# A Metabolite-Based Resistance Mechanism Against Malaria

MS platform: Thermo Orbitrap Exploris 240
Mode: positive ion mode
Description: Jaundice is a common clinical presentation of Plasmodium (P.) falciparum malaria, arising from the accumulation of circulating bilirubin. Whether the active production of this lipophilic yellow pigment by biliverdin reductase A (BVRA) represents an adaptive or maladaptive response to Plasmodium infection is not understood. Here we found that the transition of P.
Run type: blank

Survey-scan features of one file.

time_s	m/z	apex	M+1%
1037	759.2505	3.5e4	-
1037	799.9427	2.1e4	-
1037	209.1380	1.5e4	-
1037	187.9809	1.5e4	-
1038	759.5005	6.3e4	-
1038	192.9758	6.1e4	-
1038	841.6117	3.6e4	-
1038	843.4441	2.6e4	-
1038	842.8311	2.1e4	-
1038	799.0513	1.8e4	-
1038	250.1772	1.6e4	-
1039	90.0911	1.2e5	-
1039	194.9746	4.0e4	-
1039	801.3129	2.9e4	-
1039	893.1745	2.6e4	-
1040	800.3136	2.2e4	-
1040	893.4124	2.2e4	-
1040	845.9972	2.0e4	-
1040	117.1020	1.5e4	-
1040	187.9822	1.3e4	-
1041	96.0441	3.0e4	-
1041	800.4715	2.3e4	-
1041	109.0758	1.5e4	-
1042	800.1564	2.2e4	-
1042	151.9493	1.8e4	-
1042	220.9341	1.5e4	-
1042	145.0969	1.5e4	-
1042	274.9142	1.3e4	-
1043	779.5170	1.9e4	-
1043	110.0598	1.7e4	-
1043	361.8720	1.2e4	-
1044	796.8945	3.3e4	-
1046	196.1539	4.9e4	-
1046	114.1104	2.4e4	-
1047	707.4897	1.5e4	-
1047	169.1332	1.4e4	-
1047	384.3102	1.4e4	-
1047	177.1383	1.4e4	-
1047	101.1152	1.3e4	-
1047	207.1587	9.8e3	-
1048	189.0520	1.8e4	-
1048	84.9595	1.5e4	-
1048	417.3760	1.4e4	-
1048	179.1176	1.3e4	-
1048	268.1036	1.8e4	-
1048	277.1042	1.3e4	-
1048	140.1260	1.3e4	-
1048	284.1869	1.1e4	-
1048	153.9482	9.8e3	-
1049	238.2008	3.1e4	-
1049	394.3417	1.8e4	-
1049	185.1838	1.6e4	-
1049	89.0788	1.6e4	-
1049	332.3429	1.2e4	-
1049	370.2793	1.2e4	-
1049	299.9631	1.2e4	-
1049	98.0598	1.1e4	-
1049	382.2791	1.0e4	-
1050	284.1698	1.2e4	-
1050	158.1172	1.2e4	-
1051	217.1906	5.2e4	-
1051	156.1492	4.4e4	-
1051	186.1121	1.1e4	-
1051	198.1597	1.0e4	-
1051	564.3580	1.0e4	-
1052	75.0933	4.7e4	-
1052	258.2059	1.2e4	-
1052	124.0584	1.1e4	-
1052	121.0871	1.0e4	-
1052	181.1696	1.0e4	-
1052	225.1957	9.7e3	-
1053	416.3727	4.3e4	-
1053	132.0653	1.4e4	-
1053	74.1048	1.4e4	-
1053	294.1906	1.3e4	-
1054	158.1649	2.7e4	-
1054	186.1961	1.3e4	-
1054	376.2687	1.1e4	-
1054	171.1853	1.1e4	-
1054	345.2305	9.5e3	-
1055	143.1540	6.5e4	-
1055	173.2009	1.1e4	-
1055	282.1906	1.0e4	-
1055	323.2617	1.0e4	-
1055	137.0455	9.6e3	-
1056	145.1697	2.7e4	-
1056	280.2113	1.1e4	-
1056	172.1151	1.1e4	-
1056	183.1681	1.0e4	-
1056	238.9069	1.0e4	-
1057	98.0962	2.1e4	-
1057	288.2892	1.4e4	-
1058	494.8107	3.5e4	-
1058	231.1699	1.0e4	-
1058	286.2372	1.0e4	-
1058	406.2792	9.8e3	-
1059	157.1332	7.8e4	-
1059	223.1537	1.4e4	-
1059	284.1698	1.0e4	-
1059	240.1608	9.7e3	-
1060	101.1071	1.8e4	-
1060	403.3523	1.4e4	-
1060	833.2395	1.3e4	-
1060	363.3099	1.2e4	-
1060	307.8901	1.1e4	-
1060	375.3045	1.1e4	-
1060	358.2946	1.0e4	-
1060	195.9930	1.0e4	-
1060	273.2532	6.2e4	19
1060	141.1384	2.3e4	-
1060	73.0759	2.2e4	-
1060	736.5411	1.5e4	-
1060	212.2117	1.4e4	-
1060	73.0840	1.2e4	-
1060	341.3156	1.1e4	-
1060	142.0972	1.0e4	-
1061	280.0961	1.2e4	-
1061	308.2063	1.2e4	-
1061	312.2293	1.0e4	-
1062	832.2387	1.8e4	-
1062	332.3432	1.1e4	-
1063	285.9081	1.4e4	-
1063	284.1866	1.0e4	-
1065	74.0946	7.1e4	-
1065	188.9572	1.0e4	-
1067	502.3471	1.1e4	-
1070	98.0598	1.0e4	-
1072	258.1695	9.9e3	-
1073	277.1043	9.9e3	-
1074	207.1586	1.0e4	-
1078	323.8846	9.5e3	-
1080	332.3431	1.2e4	-
1080	370.2944	1.2e4	-
1083	124.0866	3.4e4	-
1083	131.0812	2.6e4	-
1084	103.0863	2.5e4	-
1084	179.0924	2.6e4	-
1084	96.0805	9.7e3	-
1088	210.1110	1.2e4	-
1088	332.3429	1.2e4	-
1090	124.0866	8.7e4	-
1090	81.0445	2.8e4	-
1093	284.9103	1.1e4	-
1093	180.1015	9.5e3	-
1096	74.0986	1.4e4	-
1097	332.3172	1.4e4	-
1097	346.2581	9.6e3	-
1098	131.0812	9.7e4	-
1098	87.0914	9.5e4	-
1098	128.1179	8.2e4	-
1098	103.0863	6.0e4	-
1098	81.0445	4.8e4	-
1098	126.1022	4.6e4	-
1098	86.0791	4.0e4	-
1098	122.0710	2.1e4	-
1098	86.0836	1.7e4	-
1098	186.1484	9.5e3	-
1099	210.1111	1.2e4	-
1100	286.2371	1.1e4	-
1101	452.3572	1.1e4	-
1103	314.1803	1.0e4	-
1104	84.0635	1.0e4	-
1105	332.3418	1.4e4	-
1106	107.9665	1.2e4	-
1107	601.4698	9.9e3	-
1109	74.0947	6.2e4	-
1109	332.3178	1.7e4	-
1109	282.1905	1.1e4	-
1109	178.0351	1.1e4	-
1110	131.0812	1.0e5	-
1110	103.0863	5.1e4	-
1110	81.0445	4.8e4	-
1110	71.0602	1.6e4	-
1110	89.0788	1.0e4	-
1110	101.1070	9.5e3	-
1110	385.2982	1.1e4	-
1111	372.2737	1.0e4	-
1111	288.2163	1.0e4	-
1111	153.1383	9.8e3	-
1111	296.1697	9.6e3	-
1112	454.3729	1.0e4	-
1112	422.3467	1.0e4	-
1112	212.2117	9.9e3	-
1113	688.5189	9.9e3	-
1114	300.1801	1.5e4	-
1115	388.2322	1.1e4	-
1116	87.0914	8.9e4	-
1116	81.0445	4.4e4	-
1116	87.0550	2.5e4	-
1116	112.0866	2.4e4	-
1117	194.1171	1.1e5	-
1117	110.0710	7.7e4	-
1117	156.0764	2.1e4	-
1117	256.2266	1.0e4	-
1119	144.1016	1.1e4	-
1120	356.2636	1.1e4	-
1120	328.1957	1.0e4	-
1120	314.1955	1.0e4	-
1120	209.2008	9.8e3	-
1121	332.3198	1.6e4	-
1121	178.8805	1.0e4	-
1121	234.2211	9.6e3	-
1123	298.2217	9.7e3	-
1123	346.2581	1.2e4	-
1123	348.2008	1.2e4	-
1123	242.1746	1.0e4	-
1123	171.1205	1.0e4	-
1123	399.3936	9.7e3	-
1124	110.0709	8.9e4	-
1124	124.0866	8.6e4	-
1124	126.1022	7.8e4	-
1124	103.0863	6.7e4	-
1124	81.0445	4.4e4	-
1124	71.0602	1.3e4	-
1124	101.1070	1.3e4	-
1125	546.3730	1.1e4	-
1125	832.2384	1.1e4	-
1125	312.2291	1.0e4	-
1125	372.2737	1.0e4	-
1125	358.2063	9.9e3	-
1125	181.1696	9.8e3	-
1125	310.2299	9.7e3	-
1125	219.1739	9.6e3	-
1125	245.1134	9.5e3	-
1125	326.2166	9.5e3	-
1127	332.3432	1.9e4	-
1127	288.0835	1.2e4	-
1127	124.0584	1.0e4	-
1127	340.2322	1.0e4	-
1127	75.1024	9.7e3	-
1128	360.2737	1.0e4	-
1128	281.1952	9.4e3	-
1130	402.2479	1.1e4	-
1130	736.5410	1.0e4	-
1131	399.2495	9.9e3	-
1132	406.2427	1.2e4	-
1132	374.2893	1.1e4	-
1132	62.0484	9.5e3	-
1133	502.8483	1.1e4	-
1133	125.9860	1.0e4	-
1134	265.1641	1.3e4	-
1134	358.2217	1.1e4	-
1134	254.2667	1.1e4	-
1135	332.3179	1.5e4	-
1137	390.2842	1.2e4	-
1137	541.4493	9.9e3	-
1139	124.0867	9.4e4	-
1139	131.0813	5.0e4	-
1139	524.8617	1.1e4	-
1141	210.1097	1.1e4	-
1141	342.2995	1.0e4	-
1141	198.1848	9.6e3	-
1142	194.1172	1.1e5	-
1142	258.1694	1.1e4	-
1142	338.2167	1.0e4	-
1142	234.2212	1.0e4	-
1142	358.2065	1.0e4	-
1142	446.2739	9.8e3	-
1142	274.1645	9.8e3	-
1142	180.1015	9.7e3	-
1144	332.3203	1.6e4	-
1144	440.3573	1.1e4	-
1144	388.2324	9.5e3	-
1145	173.0780	1.3e4	-
1147	344.2062	9.9e3	-
1148	81.0445	1.1e5	-
1148	110.0710	1.0e5	-
1148	126.1023	8.5e4	-
1148	103.0863	6.3e4	-
1148	140.0815	5.5e4	-
1148	113.0707	4.1e4	-
1148	112.0866	3.7e4	-
1148	153.1131	3.0e4	-
1148	86.0836	2.4e4	-
1148	109.0758	1.7e4	-
1148	71.0602	1.6e4	-
1148	68.0493	1.5e4	-
1148	102.0740	1.2e4	-
1148	145.0969	1.1e4	-
1148	211.1437	9.8e3	-
1149	74.0982	1.4e4	-
1149	142.1223	1.0e4	-
1149	194.1171	1.1e5	-
1149	432.2945	1.2e4	-
1150	179.0634	9.6e3	-
1151	332.3437	1.5e4	-
1152	382.2428	1.1e4	-
1152	245.1135	9.5e3	-
1155	546.3732	1.3e4	-
1156	372.2582	1.2e4	-
1156	438.3416	9.8e3	-
1157	300.1804	1.1e4	-
1157	399.3938	9.6e3	-
1158	89.1071	9.6e3	-
1160	297.2894	1.1e4	-
1160	412.2897	9.6e3	-
1161	124.0866	1.2e5	-
1161	131.0812	7.1e4	-
1161	128.1179	6.7e4	-
1161	126.1023	3.0e4	-
1161	71.0602	1.2e4	-
1161	332.3178	1.7e4	-
1161	157.1696	9.8e3	-
1161	286.2007	9.6e3	-
1162	256.2266	1.0e4	-
1162	500.3783	1.0e4	-
1162	399.2496	9.7e3	-
1162	312.3256	9.5e3	-
1163	300.2527	1.3e4	-
1163	368.2272	1.2e4	-
1163	234.2211	9.7e3	-
1164	390.2843	1.2e4	-
1164	444.3314	1.0e4	-
1166	180.1015	1.3e4	-
1166	378.3207	1.0e4	-
1167	302.2320	1.2e4	-
1168	194.1171	1.1e5	-
1168	332.3202	1.6e4	-
1170	192.9758	9.7e3	-
1170	207.1587	9.6e3	-
1171	406.2428	1.4e4	-
1173	314.1957	1.1e4	-
1173	546.3732	9.7e3	-
1174	284.2942	1.0e4	-
1174	133.1050	9.6e3	-
1175	267.1797	1.1e4	-
1175	496.3832	1.0e4	-
1175	832.2385	9.7e3	-
1177	124.0867	1.2e5	-
1177	194.1171	1.2e5	-
1177	131.0812	9.5e4	-
1177	110.0710	8.4e4	-
1177	81.0445	5.5e4	-
1177	126.1023	5.0e4	-
1177	103.0863	3.8e4	-
1177	113.0707	2.7e4	-
1177	71.0602	1.8e4	-
1177	326.2167	1.2e4	-
1177	265.1640	1.1e4	-
1177	480.4249	1.0e4	-
1178	87.0914	1.1e5	-
1178	128.1179	1.0e5	-
1178	153.1132	1.9e4	-
1179	179.0924	2.4e4	-
1179	74.0989	1.1e4	-
1180	74.0975	5.4e4	-
1180	268.2266	9.9e3	-
1181	332.3179	1.7e4	-
1182	268.2114	9.8e3	-
1182	77.0425	9.8e3	-
1182	274.1644	9.7e3	-
1183	225.1593	1.0e4	-
1185	194.1172	1.2e5	-
1185	498.3992	1.3e4	-
1188	157.1696	1.2e4	-
1188	256.2267	9.8e3	-
1191	126.1023	6.2e4	-
1191	406.2429	1.2e4	-
1191	109.0758	1.1e4	-
1192	268.1036	9.9e3	-
1192	312.2292	9.8e3	-
1194	87.0914	1.2e5	-
1194	131.0812	1.2e5	-
1194	81.0445	7.6e4	-
1194	86.0791	5.3e4	-
1194	112.0866	3.1e4	-
1194	163.0974	1.9e4	-
1194	284.3307	1.0e4	-
1198	194.1171	1.2e5	-
